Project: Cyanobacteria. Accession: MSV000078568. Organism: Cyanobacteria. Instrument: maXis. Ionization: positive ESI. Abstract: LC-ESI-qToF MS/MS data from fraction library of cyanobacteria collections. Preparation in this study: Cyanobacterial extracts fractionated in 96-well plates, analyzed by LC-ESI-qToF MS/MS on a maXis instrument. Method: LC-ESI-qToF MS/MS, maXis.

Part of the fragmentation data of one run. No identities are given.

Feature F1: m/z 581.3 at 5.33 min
155.2, 16.0 | 164.1, 14.5 | 180.1, 17.0 | 258.3, 14.5 | 275.2, 21.3 | 278.2, 16.7 | 290.1, 18.1 | 296.0, 16.0 | 305.9, 16.3 | 310.9, 19.9 | 331.3, 14.2 | 332.9, 16.7 | 334.2, 14.5 | 350.9, 17.4 | 356.9, 17.7 | 365.2, 14.9 | 388.8, 14.5 | 455.2, 14.9 | 459.9, 16.0 | 506.1, 14.9 | 570.0, 15.6 | 581.4, 100.0

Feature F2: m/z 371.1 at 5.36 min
140.9, 9.3 | 231.1, 9.3 | 243.8, 11.5 | 257.2, 10.1 | 264.7, 10.5 | 265.8, 12.9 | 305.1, 11.1 | 306.2, 10.9 | 307.1, 10.9 | 309.7, 11.9 | 310.7, 10.3 | 313.1, 13.5 | 315.0, 10.3 | 321.7, 12.1 | 327.2, 15.1 | 341.5, 11.5 | 358.9, 9.5 | 368.3, 16.0 | 369.2, 18.0 | 369.4, 10.7 | 371.2, 100.0 | 371.4, 10.3

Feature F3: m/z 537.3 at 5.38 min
53.0, 5.9 | 171.0, 6.2 | 183.1, 5.9 | 208.1, 6.8 | 225.1, 7.8 | 233.1, 5.9 | 262.9, 10.7 | 371.2, 5.8 | 377.5, 6.7 | 388.2, 5.9 | 412.2, 5.8 | 423.0, 6.6 | 425.2, 5.6 | 462.2, 5.6 | 472.0, 5.7 | 477.8, 8.0 | 488.2, 5.7 | 490.0, 5.4 | 498.1, 5.9 | 518.3, 5.8 | 533.4, 5.7 | 537.3, 100.0

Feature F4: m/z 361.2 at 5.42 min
72.0, 6.0 | 82.6, 6.6 | 148.1, 7.2 | 167.6, 5.9 | 211.0, 5.2 | 249.1, 6.6 | 262.1, 5.2 | 263.1, 10.0 | 277.1, 6.6 | 281.1, 5.3 | 305.3, 5.9 | 313.1, 5.9 | 323.2, 6.9 | 323.2, 5.2 | 328.3, 5.3 | 341.2, 6.3 | 345.2, 5.9 | 346.6, 8.7 | 359.2, 6.5 | 361.2, 100.0 | 361.4, 5.5

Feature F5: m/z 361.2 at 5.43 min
76.6, 3.2 | 117.8, 2.9 | 148.1, 3.7 | 157.0, 2.8 | 165.0, 2.8 | 207.2, 3.2 | 227.0, 3.3 | 252.9, 3.0 | 253.0, 3.8 | 254.3, 3.5 | 263.1, 2.8 | 276.5, 2.6 | 279.2, 3.3 | 281.1, 6.5 | 294.9, 2.9 | 301.2, 2.7 | 339.1, 3.1 | 343.2, 3.6 | 358.7, 3.8 | 359.2, 2.9 | 359.2, 3.1 | 361.2, 100.0

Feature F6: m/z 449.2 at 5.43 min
99.0, 4.3 | 131.1, 4.2 | 139.1, 6.0 | 156.1, 5.6 | 164.9, 4.2 | 175.0, 4.0 | 207.2, 4.0 | 259.0, 3.8 | 265.7, 4.9 | 268.1, 3.8 | 281.1, 3.8 | 317.4, 4.4 | 345.1, 5.2 | 363.9, 4.3 | 373.0, 5.0 | 391.2, 3.9 | 401.2, 5.4 | 403.0, 4.0 | 406.2, 5.4 | 432.1, 4.1 | 449.3, 100.0 | 449.4, 4.5

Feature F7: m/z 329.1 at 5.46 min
144.0, 5.9 | 165.0, 7.5 | 169.1, 6.7 | 182.1, 6.0 | 189.2, 6.0 | 201.9, 7.5 | 216.6, 7.4 | 217.2, 7.3 | 234.1, 7.0 | 252.2, 6.0 | 263.8, 7.5 | 264.1, 8.8 | 268.1, 6.7 | 269.1, 18.3 | 270.1, 8.7 | 286.3, 6.7 | 293.2, 15.9 | 295.8, 6.1 | 300.8, 7.8 | 308.2, 6.7 | 311.2, 7.0 | 329.2, 100.0

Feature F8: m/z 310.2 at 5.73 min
61.7, 2.4 | 94.7, 2.9 | 108.0, 2.3 | 135.1, 4.9 | 149.1, 2.2 | 185.8, 2.1 | 194.7, 2.1 | 197.4, 2.6 | 201.1, 2.2 | 215.0, 2.1 | 215.2, 2.4 | 221.1, 2.3 | 235.2, 6.4 | 252.2, 2.1 | 253.2, 2.1 | 259.1, 2.3 | 285.9, 2.3 | 296.2, 2.7 | 305.2, 2.1 | 308.2, 16.8 | 308.6, 2.1 | 310.2, 100.0

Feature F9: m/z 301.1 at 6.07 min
54.5, 10.7 | 118.4, 8.8 | 123.1, 9.8 | 133.5, 8.4 | 135.7, 9.4 | 137.1, 9.2 | 189.1, 8.6 | 197.6, 9.6 | 202.9, 7.8 | 205.2, 10.2 | 234.0, 9.2 | 240.2, 8.2 | 245.1, 8.4 | 250.4, 11.5 | 258.3, 8.2 | 267.6, 10.2 | 274.1, 8.8 | 276.1, 8.2 | 281.0, 8.8 | 285.2, 9.4 | 298.9, 9.0 | 301.1, 100.0

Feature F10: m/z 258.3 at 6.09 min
48.5, 3.5 | 114.1, 4.2 | 133.0, 3.4 | 155.2, 4.5 | 160.0, 4.7 | 180.0, 4.1 | 181.1, 3.7 | 191.1, 5.0 | 196.9, 3.9 | 203.7, 3.6 | 215.0, 3.7 | 216.9, 3.5 | 223.1, 4.0 | 232.5, 4.3 | 239.2, 3.5 | 245.7, 3.7 | 246.4, 4.2 | 253.1, 4.7 | 256.3, 6.8 | 256.3, 21.9 | 258.1, 3.9 | 258.3, 100.0

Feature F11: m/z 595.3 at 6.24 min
131.4, 2.4 | 142.1, 1.8 | 214.1, 2.0 | 215.1, 1.7 | 242.6, 2.1 | 244.1, 1.9 | 257.1, 1.9 | 291.2, 2.3 | 319.2, 1.8 | 330.9, 2.3 | 431.9, 1.9 | 454.7, 2.1 | 471.8, 2.0 | 476.3, 1.8 | 510.3, 2.1 | 526.5, 1.7 | 541.0, 1.8 | 591.9, 2.0 | 592.3, 1.9 | 592.3, 2.0 | 595.3, 1.7 | 595.4, 100.0

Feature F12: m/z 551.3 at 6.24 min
111.1, 3.8 | 140.1, 4.2 | 143.0, 3.4 | 162.1, 4.9 | 172.1, 3.7 | 202.1, 3.7 | 215.1, 3.8 | 230.1, 3.9 | 243.1, 3.4 | 277.2, 3.5 | 287.1, 7.7 | 323.2, 4.8 | 342.2, 5.3 | 399.3, 3.6 | 404.8, 4.3 | 460.4, 4.2 | 465.2, 7.7 | 480.3, 4.0 | 549.3, 10.9 | 549.5, 3.6 | 551.4, 100.0 | 551.4, 4.0
